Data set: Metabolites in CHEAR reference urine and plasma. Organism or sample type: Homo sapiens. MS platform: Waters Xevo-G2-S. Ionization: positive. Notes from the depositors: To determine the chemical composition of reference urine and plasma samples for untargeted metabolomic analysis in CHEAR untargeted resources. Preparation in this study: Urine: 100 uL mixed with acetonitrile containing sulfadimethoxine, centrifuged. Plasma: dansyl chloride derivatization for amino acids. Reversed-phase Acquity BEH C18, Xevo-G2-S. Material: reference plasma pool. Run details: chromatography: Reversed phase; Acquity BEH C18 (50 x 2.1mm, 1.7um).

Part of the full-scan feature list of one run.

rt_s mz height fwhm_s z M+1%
393 295.227 4.2e3 5 - -
393 666.144 3.7e3 3 - -
393 155.072 2.2e3 6 - -
393 429.184 1.8e3 4 - -
394 1112.552 5.1e3 18 1 40
396 460.270 1.1e4 5 1 30
397 846.447 4.0e3 3 - -
397 443.208 3.4e3 3 - -
397 254.068 2.3e3 13 - -
397 585.235 1.7e3 9 - -
398 439.130 2.0e4 3 - -
398 418.151 1.0e4 3 - -
398 256.019 9.7e3 4 - -
398 369.183 6.6e3 6 - -
398 258.017 3.9e3 4 - -
398 370.111 3.7e3 10 1 34
398 494.325 3.7e3 6 - -
398 143.997 1.9e3 85 - -
399 514.394 2.5e3 5 - -
399 602.447 2.2e3 5 - -
400 333.163 4.4e4 3 - -
400 331.147 1.8e4 3 - -
401 279.160 3.1e3 3 - -
401 149.023 3.1e3 3 - -
401 429.225 2.4e3 5 - -
401 334.110 1.9e3 5 - -
402 436.035 2.8e3 12 1 26
402 390.042 1.9e3 25 - -
403 206.073 9.4e3 4 1 11
403 292.101 5.2e3 3 - -
403 1112.568 3.4e3 4 - -
403 302.305 3.4e3 4 - -
403 191.051 2.6e3 3 - -
403 386.106 2.4e3 6 - -
404 314.119 1.2e4 3 - -
404 125.987 9.4e3 162 - -
404 628.236 3.8e3 3 - -
406 167.013 7.2e3 159 - -
406 122.548 4.3e3 57 - -
406 131.534 4.0e3 29 - -
406 110.020 3.6e3 80 - -
407 254.064 5.0e4 3 - -
407 239.041 8.4e3 3 - -
407 568.339 4.2e3 6 - -
407 235.169 4.0e3 3 - -
408 520.339 8.8e4 3 1 28
408 544.339 2.6e4 3 1 32
408 542.321 1.5e4 6 1 26
408 566.323 4.5e3 3 - -
408 642.247 3.9e3 3 - -
408 457.257 2.4e3 3 - -
408 140.994 2.0e3 46 - -
410 367.245 7.2e3 5 - -
410 542.326 2.5e3 9 - -
411 296.033 3.7e3 24 - -
411 342.093 2.1e3 3 - -
412 553.194 2.7e4 4 1 30
412 575.175 1.5e4 4 1 35
412 598.251 3.1e3 3 - -
413 443.201 8.6e3 4 - -
413 565.182 3.0e3 6 - -
413 284.911 2.5e3 28 1 28
414 496.340 6.0e4 3 1 29
414 282.278 2.2e3 8 - -
415 316.321 1.9e4 5 - -
415 313.236 4.8e3 7 - -
415 650.176 3.9e3 7 - -
415 392.049 3.7e3 5 - -
416 269.027 1.6e5 5 - -
416 286.030 3.8e4 6 1 14
416 571.053 1.7e4 3 - -
416 271.985 1.6e4 4 - -
416 170.097 1.6e4 6 - -
416 171.104 1.4e4 7 - -
416 217.053 1.3e4 5 - -
416 270.997 9.5e3 6 - -
416 220.043 9.1e3 6 - -
416 237.046 9.0e3 44 1 27
416 145.065 8.7e3 6 - -
416 268.019 7.0e3 5 - -
416 167.073 5.5e3 5 - -
416 142.065 4.8e3 4 - -
416 272.997 4.3e3 5 - -
416 153.058 4.3e3 6 - -
416 188.019 4.1e3 6 - -
416 372.069 3.6e3 7 - -
416 118.066 3.2e3 6 - -
416 533.365 2.9e3 6 - -
416 357.262 2.7e3 5 - -
416 205.065 2.6e3 4 - -
416 139.055 2.5e3 7 - -
416 234.059 2.2e3 6 - -
416 401.288 1.7e3 5 - -
417 270.036 1.3e7 6 1 14
417 255.012 1.1e6 6 1 13
417 274.031 2.3e5 6 1 11
417 154.066 2.1e5 6 - -
417 191.050 2.0e5 6 1 15
417 270.299 1.9e5 6 1 1
417 155.072 7.6e4 6 - -
417 168.081 6.8e4 6 1 16
417 149.016 6.2e4 6 1 11
417 197.108 5.2e4 6 1 16
417 128.062 4.6e4 6 - -
417 190.042 4.3e4 6 - -
417 115.055 4.0e4 6 1 11
417 156.080 3.9e4 6 1 14
417 162.024 2.8e4 6 1 14
417 259.006 1.9e4 6 - -
417 141.058 1.7e4 6 - -
417 126.047 1.6e4 6 - -
417 192.039 1.5e4 7 - -
417 272.079 1.5e4 7 - -
417 127.054 1.1e4 5 - -
417 211.124 1.0e4 6 1 15
417 172.076 1.0e4 6 - -
417 140.050 1.0e4 6 - -
417 271.083 9.7e3 5 - -
417 129.068 9.5e3 6 - -
417 365.136 9.4e3 6 - -
417 235.067 7.3e3 5 - -
417 419.183 7.1e3 3 - -
417 254.004 5.7e3 5 - -
417 176.026 4.5e3 6 - -
417 130.066 4.5e3 6 1 15
417 144.081 4.2e3 6 - -
417 203.041 4.1e3 5 - -
417 492.035 3.6e3 6 1 24
417 113.039 3.4e3 6 - -
417 266.938 3.4e3 18 - -
417 225.912 3.3e3 18 - -
417 271.917 3.0e3 7 - -
417 273.076 2.4e3 6 - -
417 186.092 2.4e3 7 - -
417 166.065 2.2e3 8 - -
417 489.343 1.9e3 6 - -
417 143.072 1.9e3 4 - -
418 328.100 1.9e4 3 - -
418 397.293 1.8e4 5 1 22
418 219.051 3.5e3 7 - -
418 99.011 2.0e3 6 - -
419 388.067 3.0e5 3 1 22
419 648.185 3.8e4 4 1 38
419 308.132 3.7e4 4 - -
419 546.356 1.1e4 3 - -
419 387.060 6.7e3 3 - -
419 324.593 3.6e3 4 - -
419 1113.562 2.5e3 6 - -
419 172.109 2.1e3 9 - -
420 496.341 9.0e5 4 1 25
420 518.322 2.2e5 5 - -
420 618.247 2.1e4 3 1 39
420 399.250 1.9e4 4 - -
420 578.257 1.1e4 4 1 41
420 520.329 1.0e4 3 - -
420 267.648 8.8e3 4 - -
420 478.331 7.2e3 3 - -
420 421.233 6.9e3 4 - -
420 580.291 5.6e3 3 - -
420 598.268 4.1e3 3 - -
420 596.264 2.6e3 3 - -
420 184.074 2.1e3 9 - -
420 104.107 2.0e3 3 - -
421 303.996 1.8e4 3 - -
421 305.993 1.1e4 3 - -
423 316.321 3.8e4 4 1 22
423 304.300 7.7e3 4 - -
423 394.328 6.9e3 6 1 28
423 395.235 2.8e3 9 - -
423 313.143 2.4e3 3 - -
423 91.055 1.7e3 3 - -
424 263.128 1.7e3 7 - -
425 567.210 2.2e5 4 1 33
425 589.192 1.2e5 4 1 34
425 612.267 1.9e4 4 1 37
425 605.165 1.7e4 4 1 37
425 961.483 1.6e4 4 - -
425 251.085 9.5e3 4 - -
425 284.109 8.7e3 4 - -
425 236.065 8.0e3 4 - -
425 373.294 4.9e3 5 1 23
426 395.276 9.4e4 6 1 23
426 355.284 3.4e4 7 1 23
426 301.141 7.6e3 5 - -
426 411.252 4.0e3 7 1 26
426 379.304 2.2e3 4 - -
427 321.166 3.4e3 3 - -
427 357.297 1.7e3 9 - -
428 522.355 1.2e5 4 1 27
428 544.338 1.6e4 4 1 28
428 397.200 5.2e3 4 1 21
428 644.263 4.2e3 4 - -
428 604.270 2.1e3 4 - -
429 482.360 1.2e4 3 - -
430 1111.551 7.9e3 39 - -
430 398.143 5.6e3 3 - -
430 343.331 5.2e3 4 - -
430 501.115 1.9e3 8 - -
431 122.548 5.0e3 47 - -
431 295.189 3.6e3 3 - -
